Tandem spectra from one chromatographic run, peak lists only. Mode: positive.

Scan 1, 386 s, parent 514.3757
133.0855 [17.8]
144.0752 [15.7]
290.1052 [14.7]
417.2362 [15.2]
505.8639 [61.4]
506.3664 [43.7]
506.8590 [27.4]
508.3348 [22.8]
512.3217 [30.0]
514.3752 [100.0]

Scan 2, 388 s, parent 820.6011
180.1382 [6.3]
221.1358 [10.7]
267.1905 [7.2]
350.1758 [6.9]
351.2295 [6.9]
466.8013 [6.3]
553.3682 [6.3]
803.5748 [12.6]
805.5729 [6.3]
820.5949 [100.0]

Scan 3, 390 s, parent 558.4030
124.0848 [6.1]
158.9741 [5.8]
380.6691 [6.3]
458.7841 [9.1]
549.8876 [15.6]
550.3898 [27.6]
550.9117 [8.4]
552.3708 [11.9]
553.3683 [9.1]
558.4035 [100.0]

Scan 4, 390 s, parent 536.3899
133.0887 [10.1]
205.0913 [8.0]
436.7765 [14.5]
448.8795 [8.3]
527.8798 [56.8]
528.3772 [11.2]
528.8750 [16.6]
530.8574 [16.9]
531.3649 [13.0]
536.3920 [100.0]

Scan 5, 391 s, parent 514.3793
133.0854 [14.6]
183.2078 [7.2]
406.2475 [8.7]
414.7622 [13.7]
505.8631 [54.9]
506.3617 [24.4]
506.8588 [10.7]
508.3455 [17.4]
508.8497 [12.0]
514.3773 [100.0]

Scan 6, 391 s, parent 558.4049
177.1105 [10.8]
337.1071 [12.0]
539.4243 [31.5]
549.8799 [22.0]
550.3901 [21.6]
550.8941 [20.8]
552.3696 [16.2]
556.3312 [19.1]
556.4418 [63.5]
558.4022 [100.0]

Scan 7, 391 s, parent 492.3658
221.1406 [8.4]
392.7469 [9.4]
483.8471 [49.7]
484.3457 [22.2]
484.8503 [10.6]
485.3531 [9.6]
486.3284 [26.5]
486.8292 [20.2]
487.3271 [7.1]
492.3618 [100.0]

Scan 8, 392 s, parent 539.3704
133.0853 [45.5]
436.7808 [24.4]
483.8528 [20.2]
527.8735 [32.4]
530.3505 [35.7]
530.8638 [26.3]
536.3895 [81.7]
536.8914 [87.8]
537.3897 [23.9]
539.3723 [100.0]

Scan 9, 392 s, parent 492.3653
133.0862 [18.7]
392.7511 [20.2]
395.2275 [23.2]
395.7266 [14.5]
483.8488 [69.2]
484.3543 [46.2]
484.8526 [24.3]
486.3271 [40.7]
486.8254 [20.5]
492.3633 [100.0]

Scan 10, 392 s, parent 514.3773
133.0863 [13.6]
414.7609 [13.4]
495.3893 [24.0]
505.8641 [37.0]
506.3642 [52.0]
506.8624 [21.5]
508.3503 [20.6]
508.8357 [13.9]
512.4149 [52.4]
514.3755 [100.0]

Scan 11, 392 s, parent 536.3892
102.0667 [7.8]
133.0870 [10.9]
173.0762 [8.4]
527.8761 [34.5]
528.3845 [30.1]
528.8818 [9.3]
530.3560 [18.6]
530.8516 [11.8]
534.3289 [10.2]
536.3899 [100.0]

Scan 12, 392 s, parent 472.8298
362.2233 [35.1]
373.2146 [27.9]
461.8372 [66.4]
462.3386 [75.8]
464.3176 [76.2]
464.8157 [63.4]
465.8142 [27.2]
470.3534 [52.8]
470.8503 [41.1]
472.8264 [100.0]

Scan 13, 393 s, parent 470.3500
133.0852 [18.1]
362.2289 [12.9]
370.7331 [27.2]
373.2134 [22.7]
461.8369 [79.2]
462.3409 [54.2]
462.8370 [22.4]
464.3129 [51.7]
464.8134 [13.6]
470.3471 [100.0]

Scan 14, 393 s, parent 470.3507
370.7363 [33.3]
373.2117 [25.9]
451.3637 [41.6]
452.3669 [23.8]
461.8373 [98.7]
462.3393 [87.7]
462.8398 [25.9]
464.3174 [38.7]
468.3874 [77.5]
470.3507 [100.0]

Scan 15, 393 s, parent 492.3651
133.0858 [30.5]
384.2381 [20.3]
393.2531 [12.3]
483.8517 [94.0]
484.3501 [40.7]
486.3264 [50.2]
486.8286 [18.2]
489.3238 [15.1]
490.3239 [14.4]
492.3634 [100.0]

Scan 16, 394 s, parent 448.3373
102.0682 [14.8]
340.2079 [17.3]
349.2252 [15.1]
351.2011 [52.7]
439.8232 [100.0]
440.3252 [48.3]
440.8213 [19.6]
442.3005 [89.6]
442.8033 [24.0]
448.3393 [63.4]

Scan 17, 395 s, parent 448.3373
315.2820 [28.6]
340.2076 [25.1]
351.1989 [36.4]
439.8242 [100.0]
440.3234 [48.9]
440.8282 [32.9]
442.3027 [73.1]
442.8035 [64.1]
445.3405 [25.5]
448.3379 [71.9]

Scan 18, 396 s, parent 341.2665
105.0335 [19.7]
155.1049 [6.6]
163.0739 [23.4]
232.1285 [7.2]
251.2323 [5.5]
275.8456 [6.6]
339.2199 [5.8]
341.2650 [100.0]

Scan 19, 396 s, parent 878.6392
125.0945 [4.6]
133.0855 [11.5]
274.9877 [4.6]
277.0984 [4.9]
397.2365 [4.4]
399.3040 [8.9]
743.2955 [4.6]
830.7582 [4.6]
861.6042 [9.7]
878.6395 [100.0]

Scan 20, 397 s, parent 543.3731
133.0829 [8.5]
211.1296 [6.8]
221.1360 [7.1]
293.1885 [7.1]
311.1917 [6.8]
405.2356 [7.3]
447.2385 [7.1]
541.3460 [29.4]
541.8445 [7.3]
543.3726 [100.0]

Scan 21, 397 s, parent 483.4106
133.0843 [21.1]
177.1131 [20.7]
183.2095 [14.4]
271.2562 [7.5]
283.1755 [83.1]
284.1818 [9.9]
465.3773 [100.0]
466.3816 [36.5]
481.2148 [14.2]
483.4073 [13.5]

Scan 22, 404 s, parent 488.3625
124.1202 [9.0]
232.1437 [10.9]
275.2053 [7.8]
310.1872 [8.6]
384.2383 [8.6]
454.3424 [7.8]
466.9860 [8.6]
484.3604 [10.2]
486.8226 [9.0]
488.3633 [100.0]

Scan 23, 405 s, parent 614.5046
133.0867 [15.3]
177.1113 [19.9]
221.1403 [12.0]
283.1746 [10.5]
315.2882 [15.3]
337.1016 [11.2]
415.2531 [56.9]
597.4573 [100.0]
598.4608 [25.4]
599.4597 [11.8]

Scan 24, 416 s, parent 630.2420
105.0345 [21.6]
177.1196 [11.8]
187.1429 [10.8]
205.1425 [9.8]
261.1100 [23.5]
276.9265 [11.8]
424.1046 [10.3]
464.2789 [12.2]
602.3013 [9.8]
630.2380 [100.0]

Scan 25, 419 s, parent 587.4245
102.0723 [8.8]
141.1588 [8.8]
177.1118 [11.8]
472.2817 [9.2]
507.2918 [14.5]
578.9113 [13.4]
579.4136 [14.9]
579.9123 [16.4]
585.3582 [9.2]
587.4229 [100.0]

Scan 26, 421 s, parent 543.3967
265.1695 [13.0]
437.2744 [5.4]
521.7491 [5.2]
526.3667 [6.2]
533.8071 [7.4]
534.8858 [27.2]
535.3811 [23.9]
535.8819 [9.4]
537.3648 [9.8]
543.3964 [100.0]

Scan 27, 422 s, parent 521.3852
377.2181 [5.7]
414.7585 [6.4]
427.3165 [5.3]
504.3401 [5.1]
512.8707 [43.3]
513.3752 [27.4]
513.8732 [8.7]
515.3464 [15.2]
515.8432 [5.5]
521.3850 [100.0]

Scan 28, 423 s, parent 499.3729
133.0854 [14.2]
177.1090 [14.2]
482.3315 [9.0]
490.8555 [84.4]
491.3575 [42.7]
491.8649 [23.2]
493.3362 [34.6]
493.8388 [12.1]
494.3485 [7.3]
499.3708 [100.0]

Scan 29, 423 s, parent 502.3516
490.8601 [84.3]
491.3572 [68.0]
491.8651 [33.7]
493.3373 [71.9]
493.8305 [31.5]
499.3729 [98.4]
499.8740 [100.0]
500.3219 [27.0]
500.3712 [43.8]
502.3555 [61.3]

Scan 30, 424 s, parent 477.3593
124.0804 [10.5]
133.0853 [17.0]
373.2114 [11.8]
432.2629 [12.7]
468.8437 [100.0]
469.3499 [38.4]
469.8479 [17.3]
471.3252 [45.5]
471.8216 [24.3]
477.3607 [59.1]

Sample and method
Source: Homo sapiens
MS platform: maXis
Run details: material: skin swab
Data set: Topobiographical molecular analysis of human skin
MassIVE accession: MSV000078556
